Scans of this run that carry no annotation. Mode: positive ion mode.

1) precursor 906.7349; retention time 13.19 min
strong (>30%): 311.332 906.734
medium (5-30%): 199.191 227.228 228.231 297.275 312.336 902.784 903.759 904.764
weak (<5%): 171.159 200.197 229.233 255.262 355.364

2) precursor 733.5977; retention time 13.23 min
strong (>30%): 733.598
weak (<5%): 311.333 312.337 313.338 729.599 730.607 731.608

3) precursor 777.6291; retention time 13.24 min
strong (>30%): 773.635 774.637 775.638 777.630
medium (5-30%): 311.333
weak (<5%): 312.335

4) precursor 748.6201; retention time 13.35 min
strong (>30%): 748.619
weak (<5%): 311.331 312.336 313.340

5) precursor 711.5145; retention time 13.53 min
strong (>30%): 283.312 309.327 311.349 325.365 495.350 496.354 551.422 552.431 607.493 608.497 663.566 664.568 709.682
medium (5-30%): 227.240 312.352 326.369 440.280 553.428

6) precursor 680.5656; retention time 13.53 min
strong (>30%): 283.313 495.353 496.358 551.427 552.429 607.498 623.485 663.571
medium (5-30%): 199.204 311.350 439.281 553.435 608.507 609.508 624.485 664.578
weak (<5%): 440.287 665.575

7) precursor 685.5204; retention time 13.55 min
strong (>30%): 283.305 683.572
medium (5-30%): 227.234 284.308 311.339 552.413 553.421 609.490 623.467 624.471
weak (<5%): 255.267 496.354 625.473

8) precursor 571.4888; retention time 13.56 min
strong (>30%): 569.487

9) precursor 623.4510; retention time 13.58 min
strong (>30%): 623.452
medium (5-30%): 227.227 283.297 309.318 311.331 325.352
weak (<5%): 228.230 310.319 312.333 326.351 345.189 367.178 385.193 394.022 503.357 540.075 620.494 621.509

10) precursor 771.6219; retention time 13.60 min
strong (>30%): 769.675 771.619
medium (5-30%): 227.228
weak (<5%): 199.195 228.230 255.264 256.264 283.297 284.299 311.338 535.381 545.403 579.422 580.422

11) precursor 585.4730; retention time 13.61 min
strong (>30%): 583.452 585.471
medium (5-30%): 283.297 319.176 499.421 527.464
weak (<5%): 227.232 320.179 500.428 525.437 528.456

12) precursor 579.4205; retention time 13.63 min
strong (>30%): 579.418
medium (5-30%): 283.299 301.158 311.332
weak (<5%): 103.052 163.123 227.229 284.294 302.165 309.314 310.325 312.335 319.171 323.135 325.352 341.161 525.444 577.470

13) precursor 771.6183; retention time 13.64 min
strong (>30%): 769.674 771.619
medium (5-30%): 227.228
weak (<5%): 199.195 200.198 228.234 255.265 283.297 284.302 311.332 337.349 535.393 536.387 545.394 546.408 579.417 769.556 769.590

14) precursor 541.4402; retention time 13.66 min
strong (>30%): 541.438
medium (5-30%): 275.144 539.420
weak (<5%): 227.229 276.146 283.296 305.157 455.394 483.423 538.400

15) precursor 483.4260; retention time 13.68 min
strong (>30%): 483.426
medium (5-30%): 481.410
weak (<5%): 231.108 232.119 275.137 295.196 453.367 481.336

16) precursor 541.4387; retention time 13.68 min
strong (>30%): 541.438
medium (5-30%): 275.143 455.390 539.421
weak (<5%): 200.999 227.229 251.060 276.152 283.301 305.156 311.337 313.335 456.396 481.364 481.411 482.421 483.427 484.420

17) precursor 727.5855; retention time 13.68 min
strong (>30%): 725.643 727.588
medium (5-30%): 283.296 501.367

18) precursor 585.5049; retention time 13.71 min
strong (>30%): 585.505
medium (5-30%): 227.229 583.453
weak (<5%): 109.114 199.193 228.229 255.258 283.298 284.301 311.330 312.330 319.175 499.422 525.433 526.442 527.460 528.459 582.489

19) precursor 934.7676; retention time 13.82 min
strong (>30%): 934.766
medium (5-30%): 227.228 228.232
weak (<5%): 199.193 229.233 447.326 930.811 931.809

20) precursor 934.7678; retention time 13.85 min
strong (>30%): 934.768
medium (5-30%): 227.227 228.232
weak (<5%): 199.197 229.235 255.264 930.810 931.753 931.814

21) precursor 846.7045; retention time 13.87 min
strong (>30%): 846.704
medium (5-30%): 227.228 228.231
weak (<5%): 229.235 842.754

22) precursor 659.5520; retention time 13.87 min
strong (>30%): 659.552
medium (5-30%): 311.335 657.542
weak (<5%): 99.091 103.054 140.120 227.234 260.102 297.315 312.340 361.255 375.244 389.237 407.247 603.527 626.511 656.526 657.650

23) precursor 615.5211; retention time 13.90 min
strong (>30%): 615.519
medium (5-30%): 227.230 613.504
weak (<5%): 195.123 197.105 228.233 252.167 255.090 312.336 313.333 314.343 364.224 419.044 447.313 453.730 523.406 559.482 559.588

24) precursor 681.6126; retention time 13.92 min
strong (>30%): 681.612
medium (5-30%): 283.299
weak (<5%): 167.074 227.232 284.302 311.335 312.333 339.371 355.110 367.401 429.142 430.146 495.328 552.407 623.447 678.572 679.510 679.590

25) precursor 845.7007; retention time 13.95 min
strong (>30%): 845.700
medium (5-30%): 227.228 228.231
weak (<5%): 199.194 200.198 229.237 255.261 256.267 841.746 842.745

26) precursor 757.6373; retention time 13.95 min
strong (>30%): 757.637
medium (5-30%): 227.228
weak (<5%): 228.231 229.235

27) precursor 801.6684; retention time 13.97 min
strong (>30%): 801.667
medium (5-30%): 227.228 228.231
weak (<5%): 199.194 200.197 229.235 255.263 256.266 403.292 797.709 798.718

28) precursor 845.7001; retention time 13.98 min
strong (>30%): 845.706
medium (5-30%): 227.232 403.292
weak (<5%): 171.159 199.193 200.190 228.228 255.269 256.248 283.300 284.291 311.341 404.296 841.760 842.743 843.614 843.695 843.759

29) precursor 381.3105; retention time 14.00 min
strong (>30%): 381.310
weak (<5%): 112.087 123.098 132.024 142.104 143.049 157.156 178.113 178.136 192.061 209.106 241.141 245.072 262.194 269.136 283.312 291.211 336.275

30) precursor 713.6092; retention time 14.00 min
strong (>30%): 713.612
weak (<5%): 227.230 228.234 229.237 403.294 404.302 711.528 711.592

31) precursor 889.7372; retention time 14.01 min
strong (>30%): 889.742
medium (5-30%): 171.162 283.300
weak (<5%): 172.165 173.163 227.225 228.237 284.306 285.317 311.337 312.345 403.296 404.301 757.649 885.780 886.798 887.657 887.733

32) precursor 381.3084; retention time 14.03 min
strong (>30%): 381.311
medium (5-30%): 185.168 315.235 336.274 379.345
weak (<5%): 123.058 176.099 178.108 179.087 191.211 205.165 234.146 242.225 264.222 291.213 306.251 337.204 363.206

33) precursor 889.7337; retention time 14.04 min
strong (>30%): 889.744
medium (5-30%): 171.161 283.302 284.306 311.342 403.298
weak (<5%): 117.108 172.167 226.979 227.234 228.239 342.927 352.946 404.295 885.761 885.805 886.806 887.646

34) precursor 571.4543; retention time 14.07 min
strong (>30%): 319.182
medium (5-30%): 176.088 228.236 251.068 261.163 275.153 301.218 311.335 403.299 503.373 507.341 513.444 568.425 569.393 569.434 569.481 569.568 569.643

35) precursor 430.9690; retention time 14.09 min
strong (>30%): 158.985 226.980
medium (5-30%): 132.030 144.123 227.998 361.304 375.183 429.341
weak (<5%): 99.056 153.078 182.985 305.173 345.065 349.071 384.391 389.255 429.302 429.428

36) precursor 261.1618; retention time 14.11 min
strong (>30%): 261.161
medium (5-30%): 110.081 138.111 147.072 148.112 182.114 202.154 217.176 259.138
weak (<5%): 162.119 174.112 186.077

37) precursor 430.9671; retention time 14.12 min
strong (>30%): 158.984 226.978
medium (5-30%): 131.021 159.991 162.067 209.105 291.252 340.273 388.231 429.299
weak (<5%): 205.177 249.192 311.351 371.289 384.289 387.245 411.278 429.344

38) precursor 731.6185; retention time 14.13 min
strong (>30%): 731.613
weak (<5%): 216.949 226.979 339.365 340.367

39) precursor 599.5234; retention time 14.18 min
strong (>30%): 599.525
weak (<5%): 597.512

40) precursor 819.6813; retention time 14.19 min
strong (>30%): 819.685
weak (<5%): 216.951 226.979 339.375 340.372

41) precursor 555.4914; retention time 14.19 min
strong (>30%): 555.495
weak (<5%): 158.985 216.950 218.946 226.982 243.151

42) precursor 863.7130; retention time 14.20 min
strong (>30%): 863.715
medium (5-30%): 226.979
weak (<5%): 158.986 227.979 339.359 340.368 362.968 420.934 430.964 624.937 860.715 861.700

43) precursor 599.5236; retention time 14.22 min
strong (>30%): 599.529
weak (<5%): 158.986 226.982

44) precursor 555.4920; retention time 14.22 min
strong (>30%): 555.498
weak (<5%): 158.985 216.954 218.954 226.981 553.492

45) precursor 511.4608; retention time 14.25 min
strong (>30%): 133.106 303.200 304.198 509.402

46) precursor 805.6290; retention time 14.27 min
strong (>30%): 311.345 312.348
medium (5-30%): 216.956 365.327 739.590 747.655 801.711 802.713

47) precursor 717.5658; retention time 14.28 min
strong (>30%): 311.346 312.348 313.354 659.585 660.588 714.646
medium (5-30%): 451.296

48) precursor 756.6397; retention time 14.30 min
strong (>30%): 311.353
medium (5-30%): 312.356
weak (<5%): 103.059 313.358

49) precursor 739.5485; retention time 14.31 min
strong (>30%): 311.353
medium (5-30%): 103.057 312.360 736.617

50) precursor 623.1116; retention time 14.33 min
strong (>30%): 478.085 540.115
medium (5-30%): 227.243 289.993 290.983 291.992 292.984 332.020 352.033 394.053 414.058 416.051 456.076 458.076 476.091 479.085 541.117 558.127

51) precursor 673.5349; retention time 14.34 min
strong (>30%): 172.179 210.183 311.362 312.362 313.361 389.244 407.272 408.268 615.536 615.573 616.571 617.590 670.549 670.637
medium (5-30%): 104.062 402.325 546.482 671.624

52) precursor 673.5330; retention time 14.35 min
strong (>30%): 311.351 312.362 313.333 407.268 615.577 616.583 670.629
medium (5-30%): 224.891 227.248 292.954 363.239 389.257 390.277 413.096 549.630 613.135 671.437 671.623

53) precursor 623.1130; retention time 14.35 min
strong (>30%): 478.086 540.113 558.130
medium (5-30%): 332.021 352.033 394.047 414.061 416.058 456.076 458.078 476.090 479.086 541.118
weak (<5%): 227.244 245.988 330.029 353.013 372.047

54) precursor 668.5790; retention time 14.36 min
strong (>30%): 311.357
medium (5-30%): 312.361
weak (<5%): 103.060 622.148

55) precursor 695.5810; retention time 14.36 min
strong (>30%): 311.356
medium (5-30%): 155.104 312.361 695.578
weak (<5%): 103.058 173.114

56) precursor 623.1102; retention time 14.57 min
strong (>30%): 478.087 540.116 558.129
medium (5-30%): 126.018 245.987 247.981 290.003 290.984 332.019 352.028 394.051 414.060 416.054 456.080 458.074 476.093 541.118 559.137

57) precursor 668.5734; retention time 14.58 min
strong (>30%): 311.356
medium (5-30%): 312.358 622.158
weak (<5%): 103.061 507.554

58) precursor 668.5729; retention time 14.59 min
strong (>30%): 311.358
medium (5-30%): 103.060 312.362 622.156
weak (<5%): 121.112 133.111 235.161 313.368 470.504

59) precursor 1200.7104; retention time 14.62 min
strong (>30%): 155.101
medium (5-30%): 99.066 101.081 141.082 159.100 173.116 191.129 200.138 205.152 213.158 217.146 235.167 249.180 271.217 331.201 351.268 367.229 381.258

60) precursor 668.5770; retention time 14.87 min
strong (>30%): 311.358 622.160
medium (5-30%): 101.081 149.048 175.131 190.131 231.943 243.991 251.028 253.969 312.359 421.925 436.277 516.273 525.372 569.070 591.765 623.161

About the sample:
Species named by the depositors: Colostethus panamansis
Acquired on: maXis
Study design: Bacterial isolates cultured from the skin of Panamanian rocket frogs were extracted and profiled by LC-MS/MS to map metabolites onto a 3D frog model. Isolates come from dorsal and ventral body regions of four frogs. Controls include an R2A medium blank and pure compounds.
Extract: ethyl acetate
Setting: ventral skin
Medium: R2A broth
Study: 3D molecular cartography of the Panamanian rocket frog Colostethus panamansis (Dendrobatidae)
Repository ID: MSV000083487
